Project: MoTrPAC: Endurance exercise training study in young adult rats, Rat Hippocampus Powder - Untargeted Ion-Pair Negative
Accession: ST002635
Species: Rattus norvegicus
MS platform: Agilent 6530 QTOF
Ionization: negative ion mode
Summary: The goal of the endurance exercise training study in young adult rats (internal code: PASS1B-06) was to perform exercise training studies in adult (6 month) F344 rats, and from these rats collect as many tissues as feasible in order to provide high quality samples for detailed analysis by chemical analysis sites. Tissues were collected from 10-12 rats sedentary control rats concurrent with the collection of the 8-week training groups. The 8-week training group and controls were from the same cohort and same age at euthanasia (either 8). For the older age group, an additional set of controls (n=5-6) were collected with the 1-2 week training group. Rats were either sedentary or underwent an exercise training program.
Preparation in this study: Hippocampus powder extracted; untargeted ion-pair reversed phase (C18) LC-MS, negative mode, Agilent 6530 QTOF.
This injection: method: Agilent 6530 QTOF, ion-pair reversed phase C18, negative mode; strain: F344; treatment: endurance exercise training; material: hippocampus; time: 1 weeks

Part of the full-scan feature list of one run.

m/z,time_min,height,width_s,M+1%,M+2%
833.040,13.42,1.8e3,7,-,-
661.033,13.42,1.8e3,11,-,-
877.060,13.42,1.7e3,33,-,-
895.060,13.42,1.6e3,19,-,-
907.054,13.42,1.4e3,28,-,-
569.037,13.42,1.4e3,17,-,-
656.052,13.42,1.4e3,15,-,-
931.062,13.42,1.4e3,39,-,-
595.033,13.42,1.4e3,15,-,-
935.058,13.42,1.2e3,44,-,-
630.032,13.42,1.2e3,26,-,-
537.342,13.42,1.1e3,8,-,-
654.049,13.42,1.1e3,6,-,-
555.029,13.42,8.8e2,7,-,-
741.038,13.44,2.5e3,34,-,-
721.041,13.44,2.3e3,48,-,-
807.052,13.44,2.3e3,10,-,-
711.044,13.44,2.3e3,9,-,-
705.042,13.44,2.3e3,30,-,-
783.050,13.44,2.2e3,22,-,-
835.049,13.44,2.1e3,56,-,-
717.041,13.44,2.1e3,16,-,-
841.048,13.44,2.0e3,36,-,-
645.038,13.44,2.0e3,12,-,-
859.054,13.44,2.0e3,31,-,-
831.048,13.44,1.7e3,19,-,-
449.152,13.44,1.7e3,5,-,-
637.026,13.44,1.6e3,8,-,-
790.040,13.44,1.4e3,20,-,-
597.034,13.44,1.3e3,12,-,-
927.054,13.44,1.1e3,7,-,-
399.323,13.44,1.1e3,20,-,-
766.055,13.44,1.0e3,8,-,-
766.098,13.44,9.2e2,7,-,-
747.048,13.45,2.6e3,22,-,-
727.035,13.45,2.6e3,45,-,-
683.030,13.45,2.4e3,32,-,-
843.058,13.45,2.1e3,6,-,-
771.036,13.45,2.0e3,11,-,-
458.240,13.45,1.9e3,7,-,-
909.063,13.45,1.7e3,9,-,-
619.019,13.45,1.7e3,9,-,-
850.054,13.45,1.6e3,9,-,-
631.031,13.45,1.5e3,15,66,-
796.059,13.45,1.4e3,17,-,-
716.037,13.45,1.4e3,12,-,-
609.029,13.45,1.3e3,39,-,-
579.024,13.45,1.3e3,14,-,-
511.017,13.45,1.3e3,67,-,-
925.057,13.45,1.2e3,22,-,-
764.040,13.45,1.2e3,16,-,-
943.064,13.45,1.2e3,26,-,-
585.329,13.45,1.1e3,5,-,-
636.022,13.45,1.1e3,12,-,-
686.023,13.45,1.0e3,15,-,-
975.062,13.45,1.0e3,21,-,-
565.025,13.45,9.4e2,13,-,-
707.038,13.47,3.0e3,34,-,-
805.048,13.47,2.6e3,46,-,-
555.354,13.47,2.5e3,7,-,-
771.051,13.47,2.5e3,25,-,-
713.028,13.47,2.4e3,13,-,-
813.054,13.47,2.3e3,13,-,-
779.042,13.47,2.2e3,21,-,-
829.055,13.47,2.1e3,29,-,-
655.033,13.47,1.9e3,24,-,-
893.058,13.47,1.6e3,22,55,-
597.020,13.47,1.4e3,9,-,-
872.046,13.47,1.2e3,6,-,-
864.061,13.47,1.2e3,19,-,-
945.066,13.47,1.1e3,24,-,-
961.051,13.47,1.1e3,35,-,-
628.042,13.47,9.9e2,36,-,-
1040.038,13.49,3.8e3,110,-,-
719.028,13.49,2.5e3,29,-,-
767.046,13.49,2.5e3,43,-,-
809.048,13.49,2.4e3,35,53,-
677.034,13.49,2.2e3,30,-,-
657.036,13.49,2.1e3,32,56,90
855.052,13.49,2.0e3,32,-,-
687.030,13.49,1.9e3,13,-,-
867.058,13.49,1.9e3,40,-,-
663.037,13.49,1.9e3,12,-,-
815.038,13.49,1.9e3,12,-,-
861.057,13.49,1.9e3,32,-,-
647.039,13.49,1.7e3,30,-,-
913.060,13.49,1.6e3,41,-,-
710.044,13.49,1.6e3,36,-,-
905.062,13.49,1.5e3,13,-,-
939.060,13.49,1.5e3,32,-,-
573.020,13.49,1.3e3,7,-,-
919.059,13.49,1.3e3,28,-,-
650.029,13.49,1.1e3,18,-,-
634.034,13.49,1.1e3,12,-,-
977.059,13.49,1.0e3,10,-,-
956.973,13.49,9.7e2,6,-,-
779.051,13.50,3.4e3,18,-,-
777.044,13.50,3.0e3,35,-,-
725.041,13.50,2.6e3,38,-,-
795.051,13.50,2.4e3,11,-,-
785.049,13.50,2.3e3,26,-,-
819.049,13.50,2.2e3,39,-,-
651.030,13.50,2.1e3,49,-,-
915.060,13.50,1.7e3,26,54,72
899.068,13.50,1.7e3,19,-,-
875.052,13.50,1.6e3,27,-,-
617.022,13.50,1.3e3,9,-,-
933.059,13.50,1.2e3,32,-,-
557.005,13.50,1.2e3,8,-,-
612.030,13.50,9.9e2,7,-,-
737.044,13.52,2.8e3,36,47,-
797.050,13.52,2.6e3,29,68,-
673.035,13.52,2.4e3,20,49,78
763.033,13.52,2.4e3,10,58,-
699.035,13.52,2.4e3,25,-,-
831.058,13.52,2.1e3,31,-,-
655.022,13.52,2.0e3,20,-,-
869.056,13.52,2.0e3,48,-,-
231.944,13.52,1.9e3,45,-,-
551.031,13.52,1.8e3,19,-,-
666.039,13.52,1.5e3,22,-,-
671.026,13.52,1.5e3,8,67,-
670.046,13.52,1.4e3,10,-,-
714.036,13.52,1.4e3,12,-,-
750.038,13.52,1.4e3,17,-,-
880.068,13.52,1.0e3,7,-,-
874.073,13.52,9.4e2,6,-,-
849.059,13.54,3.0e3,32,43,73
759.044,13.54,2.4e3,25,-,-
827.043,13.54,2.4e3,33,-,-
749.046,13.54,2.4e3,41,-,-
693.040,13.54,2.3e3,8,-,-
751.049,13.54,2.3e3,12,-,-
847.055,13.54,2.1e3,45,-,-
863.060,13.54,2.1e3,31,-,-
663.030,13.54,1.9e3,6,-,-
772.051,13.54,1.7e3,40,-,-
627.026,13.54,1.7e3,37,-,-
889.059,13.54,1.7e3,35,60,72
685.043,13.54,1.7e3,19,-,-
802.044,13.54,1.5e3,12,-,-
615.031,13.54,1.5e3,43,-,-
794.046,13.54,1.4e3,42,-,-
513.995,13.54,1.1e3,23,-,-
616.028,13.54,1.1e3,12,-,-
585.015,13.54,1.1e3,14,-,-
947.062,13.54,1.0e3,21,-,-
567.015,13.54,9.9e2,21,-,-
743.040,13.55,2.6e3,52,-,-
769.045,13.55,2.5e3,37,-,-
865.055,13.55,2.3e3,32,-,-
825.052,13.55,2.2e3,36,-,-
839.050,13.55,2.2e3,43,62,-
709.034,13.55,2.1e3,26,-,-
853.050,13.55,2.1e3,46,-,-
843.047,13.55,1.9e3,9,-,-
887.056,13.55,1.8e3,37,-,-
649.025,13.55,1.8e3,32,-,-
784.050,13.55,1.8e3,12,-,-
742.048,13.55,1.7e3,28,-,-
766.045,13.55,1.6e3,8,-,-
814.055,13.55,1.5e3,27,-,-
762.048,13.55,1.5e3,37,-,-
949.057,13.55,1.4e3,19,-,-
726.052,13.55,1.4e3,11,-,-
575.023,13.55,1.2e3,24,-,-
923.054,13.55,1.1e3,8,-,-
646.026,13.55,1.1e3,15,-,-
589.008,13.55,9.8e2,8,-,-
787.048,13.57,3.0e3,30,-,-
729.037,13.57,2.8e3,49,50,83
701.034,13.57,2.7e3,21,-,-
801.051,13.57,2.5e3,15,-,-
881.060,13.57,2.4e3,23,48,-
773.044,13.57,2.4e3,39,54,-
833.052,13.57,2.3e3,33,-,-
857.053,13.57,2.2e3,31,-,-
665.039,13.57,2.1e3,21,-,-
685.030,13.57,2.1e3,29,-,-
625.026,13.57,1.9e3,17,-,-
703.041,13.57,1.9e3,29,70,-
776.050,13.57,1.9e3,19,-,-
905.054,13.57,1.7e3,19,-,-
619.027,13.57,1.6e3,10,-,-
641.035,13.57,1.5e3,42,-,-
756.051,13.57,1.5e3,20,-,-
569.017,13.57,1.4e3,17,-,-
587.015,13.57,1.4e3,44,-,-
923.066,13.57,1.3e3,20,-,-
927.063,13.57,1.3e3,15,-,-
969.055,13.57,1.2e3,5,-,-
904.067,13.57,1.1e3,21,-,-
692.043,13.57,1.1e3,23,-,-
640.034,13.57,1.1e3,14,-,-
965.064,13.57,9.4e2,8,-,-
402.297,13.57,9.3e2,23,-,-
971.072,13.57,9.2e2,14,-,-
987.061,13.57,9.1e2,19,-,-
803.047,13.59,2.9e3,46,-,-
719.037,13.59,2.5e3,40,-,-
